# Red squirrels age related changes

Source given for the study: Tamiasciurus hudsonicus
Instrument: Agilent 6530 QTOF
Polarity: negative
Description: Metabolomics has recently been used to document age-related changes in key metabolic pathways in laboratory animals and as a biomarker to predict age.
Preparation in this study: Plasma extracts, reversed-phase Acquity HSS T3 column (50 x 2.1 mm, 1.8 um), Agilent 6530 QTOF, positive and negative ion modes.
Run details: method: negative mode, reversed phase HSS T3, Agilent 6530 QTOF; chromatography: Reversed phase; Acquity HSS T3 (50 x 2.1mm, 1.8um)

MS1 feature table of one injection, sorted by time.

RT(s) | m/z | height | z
1483 | 868.443 | 2.9e3 | -
1483 | 110.976 | 2.9e3 | -
1483 | 512.282 | 2.5e3 | -
1483 | 862.412 | 2.1e3 | 1
1483 | 136.893 | 2.1e3 | -
1483 | 311.169 | 1.7e3 | -
1483 | 823.555 | 1.4e3 | -
1484 | 840.574 | 1.1e4 | 1
1484 | 131.945 | 7.3e3 | -
1484 | 339.200 | 5.7e3 | 1
1484 | 504.250 | 4.5e3 | 1
1484 | 823.446 | 2.4e3 | -
1484 | 566.278 | 2.4e3 | 1
1484 | 906.596 | 2.2e3 | 1
1484 | 851.622 | 2.1e3 | -
1484 | 690.509 | 2.0e3 | -
1484 | 860.572 | 1.9e3 | -
1484 | 131.047 | 1.9e3 | -
1484 | 101.024 | 1.8e3 | -
1484 | 513.285 | 1.6e3 | -
1484 | 134.892 | 5.0e3 | -
1484 | 132.868 | 2.7e3 | -
1484 | 98.939 | 2.5e3 | -
1484 | 633.471 | 2.0e3 | 1
1484 | 623.443 | 1.5e3 | -
1484 | 552.270 | 1.5e3 | 1
1485 | 750.537 | 4.9e3 | -
1485 | 118.925 | 1.5e3 | -
1485 | 846.550 | 6.1e3 | 1
1485 | 134.865 | 2.4e3 | -
1485 | 628.552 | 2.2e3 | -
1486 | 777.557 | 1.9e3 | -
1486 | 914.534 | 1.7e3 | 1
1488 | 766.515 | 5.0e3 | -
1488 | 884.561 | 4.4e3 | -
1488 | 806.552 | 2.9e3 | 1
1488 | 922.577 | 5.6e3 | 1
1488 | 844.561 | 3.4e3 | 1
1489 | 163.897 | 2.4e3 | -
1489 | 449.360 | 2.3e3 | 1
